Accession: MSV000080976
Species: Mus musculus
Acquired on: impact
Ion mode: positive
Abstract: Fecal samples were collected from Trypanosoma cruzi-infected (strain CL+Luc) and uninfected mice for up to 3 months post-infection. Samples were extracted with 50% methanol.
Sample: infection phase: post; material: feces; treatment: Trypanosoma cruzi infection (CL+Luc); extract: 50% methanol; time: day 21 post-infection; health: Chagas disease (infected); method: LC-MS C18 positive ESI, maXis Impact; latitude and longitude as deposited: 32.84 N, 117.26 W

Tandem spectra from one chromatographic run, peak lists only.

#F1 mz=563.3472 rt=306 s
strong (>30%)	126.027, 277.221, 438.325
medium (5-30%)	85.035, 121.107, 135.122, 144.107, 162.118, 278.224, 361.241, 379.252, 384.223, 402.235, 437.340, 439.327
weak (<5%)	133.107, 145.110, 147.122, 149.138, 161.138, 165.133, 241.199, 249.227, 259.210, 380.255, 403.237, 440.331, 504.265

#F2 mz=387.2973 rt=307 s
strong (>30%)	159.123, 245.158, 317.230, 335.241, 353.251, 355.268, 371.261
medium (5-30%)	105.075, 107.091, 109.107, 121.107, 133.107, 135.122, 143.091, 145.106, 147.122, 157.107, 171.122, 183.122, 185.138, 197.138, 199.154, 225.169, 227.148, 243.141, 271.174, 349.296, 369.279

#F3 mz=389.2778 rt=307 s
strong (>30%)	145.107, 147.122, 159.122, 335.240, 353.251, 355.267, 371.260
medium (5-30%)	95.092, 119.091, 131.091, 133.106, 135.123, 157.107, 161.138, 171.122, 175.116, 183.122, 185.137, 197.137, 199.154, 209.137, 211.153, 225.169, 227.148, 245.157, 271.174, 317.231, 354.254

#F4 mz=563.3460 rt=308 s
strong (>30%)	438.324, 563.338
medium (5-30%)	85.035, 121.107, 126.027, 135.123, 144.107, 277.221, 379.251, 402.235, 437.339, 439.328
weak (<5%)	95.091, 107.091, 133.106, 147.122, 149.139, 159.124, 162.118, 165.132, 259.209, 278.224, 361.240, 380.256, 384.222, 403.235, 440.327, 561.340

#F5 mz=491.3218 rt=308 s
strong (>30%)	130.091, 255.175, 327.200, 473.303, 474.307
medium (5-30%)	84.087, 128.075, 128.113, 166.164, 183.190, 192.144, 210.154, 256.178, 259.135, 304.159, 328.201, 342.210, 360.222, 367.188, 377.246, 389.209, 404.233, 405.240, 410.274, 423.249, 428.284, 445.309, 455.293

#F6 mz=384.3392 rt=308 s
strong (>30%)	348.293, 365.321
medium (5-30%)	72.087, 81.076, 95.091, 107.091, 119.090, 121.107, 133.105, 330.283, 349.297, 366.323
weak (<5%)	93.074, 98.067, 105.076, 109.107, 123.121, 131.090, 135.122, 145.105, 147.121, 149.138, 161.138, 231.216, 259.210, 333.225, 350.300, 351.233

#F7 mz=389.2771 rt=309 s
strong (>30%)	133.106, 145.107, 147.121, 157.106, 159.122, 335.241, 353.251, 355.266, 371.261
medium (5-30%)	105.076, 119.091, 131.091, 135.122, 143.091, 161.139, 171.122, 173.138, 175.117, 197.138, 199.152, 209.138, 211.152, 227.147, 243.142, 245.157, 317.230, 336.244, 354.255

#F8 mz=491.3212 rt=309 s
strong (>30%)	84.087, 130.092, 183.191, 255.174, 405.242, 473.303, 474.307
medium (5-30%)	128.075, 128.113, 149.101, 166.164, 201.134, 210.154, 256.177, 327.201, 328.201, 337.179, 360.218, 367.192, 377.248, 389.211, 404.234, 410.271, 423.253, 428.279, 445.309, 455.292, 489.321

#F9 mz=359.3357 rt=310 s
strong (>30%)	324.293, 341.319
medium (5-30%)	72.089, 85.036, 109.107, 306.282, 325.297, 342.317
weak (<5%)	81.076, 93.075, 95.092, 97.108, 98.066, 105.076, 111.087, 120.085, 121.107, 123.120, 137.139, 145.105, 147.085, 149.098, 161.100, 161.139, 163.154, 171.120, 344.263, 357.252

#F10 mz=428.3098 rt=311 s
strong (>30%)	85.034, 249.189, 428.304
medium (5-30%)	81.077, 107.092, 119.091, 121.106, 131.090, 133.106, 135.122, 137.102, 144.108, 145.107, 147.123, 151.117, 203.184, 213.169, 221.194, 231.179, 250.192, 351.222
weak (<5%)	93.076, 109.107, 125.101, 149.102, 157.107, 159.122, 333.211

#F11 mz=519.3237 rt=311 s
strong (>30%)	447.296, 519.316
medium (5-30%)	448.299
weak (<5%)	197.113, 197.133, 215.123, 227.158, 310.184, 328.207, 449.301

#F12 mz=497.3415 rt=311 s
strong (>30%)	131.076, 149.102
medium (5-30%)	103.081, 107.091, 117.097, 132.078, 189.133, 447.245, 466.316, 481.248
weak (<5%)	85.033, 85.072, 133.107, 135.122, 147.119, 157.107, 175.117, 201.136, 203.149, 333.157, 338.266, 379.180, 448.248, 456.781, 462.270, 464.287, 465.255, 466.262

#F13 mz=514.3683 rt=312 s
strong (>30%)	131.076, 447.296
medium (5-30%)	103.081, 132.079, 189.117, 512.273
weak (<5%)	117.096, 175.138, 259.184, 310.186, 313.161, 382.206, 415.223

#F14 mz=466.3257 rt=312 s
strong (>30%)	85.035, 123.050, 305.215, 447.244, 466.319
medium (5-30%)	124.054, 144.106, 159.120, 163.081, 277.221, 306.216, 317.069, 355.267, 407.246, 429.232, 446.281, 448.244
weak (<5%)	107.091, 137.065, 145.108, 147.122, 161.138, 278.224, 318.073, 408.256, 445.235, 463.249, 464.306

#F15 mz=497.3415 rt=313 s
strong (>30%)	131.076, 149.101
medium (5-30%)	103.081, 117.098, 132.079, 150.105, 175.116, 189.131, 447.245, 466.318
weak (<5%)	59.058, 85.071, 120.087, 133.107, 135.122, 145.107, 159.123, 173.136, 175.138, 203.148, 226.183, 255.212, 355.269, 397.191, 429.234, 441.334, 465.257, 481.259

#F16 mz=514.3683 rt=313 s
strong (>30%)	131.076, 447.296
medium (5-30%)	103.082, 112.117, 132.079, 259.185, 287.180
weak (<5%)	117.096, 146.103, 175.138, 189.117, 260.188, 313.163, 389.257

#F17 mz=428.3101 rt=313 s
strong (>30%)	85.035, 121.107, 133.106, 135.123, 147.122, 157.106, 213.169, 249.188, 355.266
medium (5-30%)	93.076, 105.076, 107.091, 119.091, 123.087, 137.101, 144.106, 145.106, 149.137, 159.122, 161.137, 171.122, 183.122, 203.184, 231.178, 353.254, 356.271, 373.280, 411.295

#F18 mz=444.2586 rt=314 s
strong (>30%)	138.097, 251.180
medium (5-30%)	122.066, 124.081, 139.099, 140.112, 207.154, 235.149, 252.182, 279.174
weak (<5%)	94.072, 120.087, 122.101, 166.092, 208.157, 233.170, 253.195, 400.226

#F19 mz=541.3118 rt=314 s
strong (>30%)	138.097, 251.179, 279.175
medium (5-30%)	116.077, 120.087, 122.066, 131.076, 132.106, 139.100, 140.113, 207.154, 235.149, 252.184, 263.142, 280.177, 285.163, 313.157, 398.246, 426.242, 427.244, 466.320
weak (<5%)	162.117, 223.184, 233.166, 264.143, 344.224, 382.216, 441.306

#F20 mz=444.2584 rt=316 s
strong (>30%)	138.097, 251.180
medium (5-30%)	94.071, 122.066, 124.081, 139.100, 140.112, 207.153, 252.181, 279.171, 444.252
weak (<5%)	107.092, 109.105, 120.086, 124.117, 130.055, 147.122, 148.067, 149.102, 166.092, 208.155, 233.168, 235.149, 253.195, 297.182, 314.147, 317.188, 400.226

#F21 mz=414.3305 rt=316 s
strong (>30%)	85.035, 414.325
medium (5-30%)	95.090, 107.091, 109.106, 119.091, 121.107, 144.108, 145.107, 147.122, 149.138, 161.138, 209.136
weak (<5%)	81.076, 86.037, 97.107, 133.107, 137.140, 149.102, 159.120, 173.134, 175.153, 185.137, 213.171, 230.126, 235.211, 337.240, 387.207

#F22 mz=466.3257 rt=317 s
strong (>30%)	85.035, 123.050, 305.215, 466.319
medium (5-30%)	124.053, 144.107, 163.080, 277.220, 306.219, 407.246
weak (<5%)	86.038, 111.050, 137.065, 147.049, 149.065, 177.096, 278.224, 323.226, 329.215, 343.230, 408.250

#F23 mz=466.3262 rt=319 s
strong (>30%)	85.035, 123.050, 305.215, 466.319
medium (5-30%)	124.053, 144.107, 163.080, 277.221, 278.226, 306.219, 407.246
weak (<5%)	86.037, 107.091, 109.107, 121.107, 133.106, 135.122, 137.064, 145.107, 147.050, 147.120, 151.079, 177.097, 307.223, 323.229, 329.214, 337.228, 408.246

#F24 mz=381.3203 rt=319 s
strong (>30%)	151.081, 163.081, 275.205, 292.232, 346.278, 363.304
medium (5-30%)	72.088, 121.106, 123.086, 135.087, 145.106, 149.101, 152.082, 163.117, 164.080, 165.096, 175.118, 177.096, 178.093, 191.112, 229.199, 247.211, 257.195, 276.207, 293.236, 347.282, 348.292, 364.307

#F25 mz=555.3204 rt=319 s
strong (>30%)	85.034, 105.076, 119.091, 130.055, 133.107, 144.107, 189.168, 333.210
medium (5-30%)	81.076, 91.060, 121.107, 122.033, 130.092, 131.076, 147.122, 148.102, 160.047, 162.027, 164.043, 183.071, 190.172, 203.183, 243.148, 334.217, 392.281, 394.298, 426.270, 553.299

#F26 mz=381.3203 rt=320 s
strong (>30%)	151.081, 163.081, 275.204, 292.231, 346.277, 363.304
medium (5-30%)	72.088, 123.087, 131.092, 135.086, 145.106, 147.085, 149.102, 163.117, 164.082, 165.096, 175.116, 177.096, 178.092, 187.115, 191.112, 229.197, 247.210, 257.194, 276.209, 293.236, 347.280, 364.308

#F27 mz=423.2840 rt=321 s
strong (>30%)	130.071, 135.122, 145.107, 147.122, 323.241, 341.251, 351.237, 405.268, 406.271
medium (5-30%)	93.076, 95.092, 105.075, 121.107, 124.045, 131.091, 133.107, 149.063, 159.122, 161.137, 163.117, 168.107, 180.109, 195.142, 235.175, 333.225, 342.251, 349.222, 369.246

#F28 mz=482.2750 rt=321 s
strong (>30%)	158.101, 176.112, 188.149, 289.195, 335.193, 353.203
medium (5-30%)	86.102, 120.086, 126.133, 132.086, 159.106, 160.081, 160.116, 162.117, 166.090, 169.139, 177.116, 189.152, 203.124, 241.158, 245.170, 279.174, 290.198, 317.185, 336.198, 354.209
weak (<5%)	119.081, 331.085

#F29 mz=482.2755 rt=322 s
strong (>30%)	86.102, 158.102, 176.112, 188.148, 241.160, 289.194, 335.193, 353.203
medium (5-30%)	114.096, 120.085, 128.077, 132.087, 147.120, 160.081, 162.119, 169.139, 169.176, 177.114, 189.152, 197.138, 242.163, 245.170, 279.172, 290.199, 317.187, 336.196, 354.207, 463.319

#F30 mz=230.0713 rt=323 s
strong (>30%)	161.048, 189.041, 230.068
medium (5-30%)	128.067, 145.069, 215.045
weak (<5%)	117.075, 155.057, 162.050, 171.030, 190.042, 197.088

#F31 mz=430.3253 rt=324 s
strong (>30%)	85.035, 287.226, 430.319
medium (5-30%)	121.107, 135.122, 144.107, 149.138, 205.200, 223.210, 251.206, 325.241, 353.236
weak (<5%)	86.038, 95.092, 107.090, 109.107, 123.122, 139.118, 145.108, 147.120, 153.134, 159.123, 167.147, 269.215, 288.229, 326.244, 371.246, 413.306

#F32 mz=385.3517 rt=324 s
strong (>30%)	350.309, 367.336
medium (5-30%)	72.088, 95.092, 107.091, 121.107, 135.123, 332.298, 351.311, 353.251, 368.334
weak (<5%)	85.034, 109.108, 131.091, 133.106, 145.107, 147.122, 149.102, 149.138, 157.107, 159.118, 163.153, 211.156, 233.230, 280.269, 352.311, 371.259

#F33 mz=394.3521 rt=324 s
strong (>30%)	100.082, 278.252, 355.267, 356.270
medium (5-30%)	72.089, 105.075, 107.091, 119.092, 121.107, 131.090, 133.107, 145.107, 147.122, 148.126, 157.106, 159.121, 161.137, 162.141, 171.120, 171.155, 183.125, 197.136, 207.141, 211.153, 213.168, 214.172, 232.178, 377.322

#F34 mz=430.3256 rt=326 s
strong (>30%)	85.035, 355.266, 430.319
medium (5-30%)	95.091, 107.091, 109.107, 121.107, 133.107, 135.123, 144.107, 145.107, 147.119, 149.138, 159.123, 161.139, 213.169, 223.210, 251.205, 269.216, 287.226, 288.229, 325.243, 356.271, 357.273, 373.275, 395.299, 411.223, 413.308

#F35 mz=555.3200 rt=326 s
strong (>30%)	555.312
medium (5-30%)	85.035, 130.091, 144.107, 164.043, 189.169, 203.184, 274.115, 333.210
weak (<5%)	91.061, 105.076, 107.091, 119.091, 122.032, 130.055, 131.094, 133.107, 145.110, 147.122, 148.102, 157.055, 183.071, 231.178, 243.150, 334.214, 378.267, 394.298, 426.270

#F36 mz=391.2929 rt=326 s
strong (>30%)	355.267
medium (5-30%)	105.076, 107.091, 119.091, 131.091, 133.106, 145.107, 147.122, 149.138, 157.107, 159.122, 161.138, 171.122, 173.136, 175.153, 193.128, 199.153, 207.144, 213.168, 214.172, 227.185, 245.158, 247.174, 259.174, 261.189, 273.189, 337.255, 356.269

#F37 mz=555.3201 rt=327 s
strong (>30%)	555.312
medium (5-30%)	85.034, 122.033, 130.092, 144.107, 164.042, 183.071, 189.168, 203.185, 274.115, 333.210, 334.214
weak (<5%)	93.075, 95.093, 105.075, 119.091, 121.108, 130.055, 131.075, 133.107, 147.122, 148.102, 157.055, 231.179, 243.150, 378.267, 394.297, 426.270

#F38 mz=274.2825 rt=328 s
strong (>30%)	274.279
medium (5-30%)	88.082, 106.092, 256.267
weak (<5%)	70.071, 81.074, 95.091, 102.096, 105.076, 107.095, 119.090, 133.106, 145.106, 147.124, 149.103, 159.123, 170.085, 212.242, 214.037, 224.135, 230.254, 231.254, 256.224, 257.271

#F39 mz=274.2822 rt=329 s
strong (>30%)	88.082, 106.093, 256.268
medium (5-30%)	70.072, 81.077, 102.097, 105.077, 110.077, 119.093, 121.106, 143.089, 145.108, 147.121, 149.102, 159.030, 212.245, 214.037, 215.043, 228.088, 230.252, 256.083, 257.268

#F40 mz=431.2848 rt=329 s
strong (>30%)	431.280
medium (5-30%)	85.035, 105.074, 107.091, 121.108, 131.091, 135.122, 145.108, 147.121, 149.137, 157.107, 159.121, 161.137, 185.139, 187.153, 201.170, 213.168, 253.197, 287.229, 316.162, 325.239, 355.266, 395.298, 413.309, 414.315, 428.342, 429.220, 429.267

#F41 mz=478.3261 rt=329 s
strong (>30%)	85.035, 121.105, 123.050, 133.106, 147.122, 149.102, 159.122, 189.133, 319.231, 335.195, 353.205
medium (5-30%)	95.091, 107.090, 109.106, 119.091, 131.088, 135.083, 144.107, 145.104, 157.106, 161.137, 201.132, 213.165, 291.237, 317.182, 355.264, 475.342, 476.341

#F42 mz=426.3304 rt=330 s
strong (>30%)	355.267
medium (5-30%)	91.061, 107.091, 109.107, 121.106, 130.091, 133.107, 135.086, 145.106, 147.124, 157.104, 159.121, 161.137, 171.120, 173.139, 175.116, 199.151, 209.136, 211.156, 213.169, 215.185, 227.182, 245.157, 261.188, 337.258, 353.252, 356.272, 373.276

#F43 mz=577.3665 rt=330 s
strong (>30%)	505.337
medium (5-30%)	506.340
weak (<5%)	507.342

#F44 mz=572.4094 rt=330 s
strong (>30%)	131.076, 505.336
medium (5-30%)	103.081, 117.097, 132.079, 175.137, 189.117
weak (<5%)	233.174, 247.158, 471.278, 492.333

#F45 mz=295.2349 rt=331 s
strong (>30%)	93.077, 121.106, 123.049, 133.106, 135.123, 203.118
medium (5-30%)	79.061, 81.077, 91.060, 95.092, 105.076, 107.091, 119.091, 124.052, 137.065, 145.104, 147.121, 149.139, 151.033, 151.118, 153.073, 154.081, 159.122, 161.138, 174.096, 209.074, 249.108, 277.218

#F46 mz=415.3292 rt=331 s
strong (>30%)	85.035, 397.314
medium (5-30%)	95.090, 119.090, 121.107, 133.107, 135.122, 145.106, 147.122, 157.104, 159.122, 161.138, 171.122, 173.138, 187.152, 199.153, 201.169, 213.169, 215.182, 227.184, 241.198, 253.197, 255.214, 289.221, 369.196, 395.298, 398.317, 413.307

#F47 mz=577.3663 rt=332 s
strong (>30%)	505.337
medium (5-30%)	506.340
weak (<5%)	507.342

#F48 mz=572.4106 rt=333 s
strong (>30%)	131.076, 505.337
medium (5-30%)	103.081, 117.097, 132.079, 189.117
weak (<5%)	175.137, 247.158, 489.295, 492.333

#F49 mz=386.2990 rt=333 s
strong (>30%)	95.091, 109.107, 183.179, 386.294
medium (5-30%)	81.077, 83.092, 85.034, 96.095, 97.107, 123.122, 144.107, 165.170
weak (<5%)	67.061, 69.078, 110.111, 124.127, 129.084, 145.056, 145.110, 166.173, 184.182, 189.169, 229.112, 327.220

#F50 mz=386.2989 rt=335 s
strong (>30%)	95.092, 109.107, 183.179, 386.293
medium (5-30%)	81.077, 83.092, 85.034, 96.095, 97.107, 123.122, 144.107, 145.109, 155.092, 157.106, 165.169, 169.107, 173.101, 183.122, 195.121, 197.139, 210.144, 211.153, 229.111, 230.120, 231.126, 311.204, 351.237, 369.244

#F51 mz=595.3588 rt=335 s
strong (>30%)	180.107, 303.174
medium (5-30%)	124.081, 181.110, 304.177, 343.169, 344.175, 468.253
weak (<5%)	305.185, 345.184, 469.254, 470.266
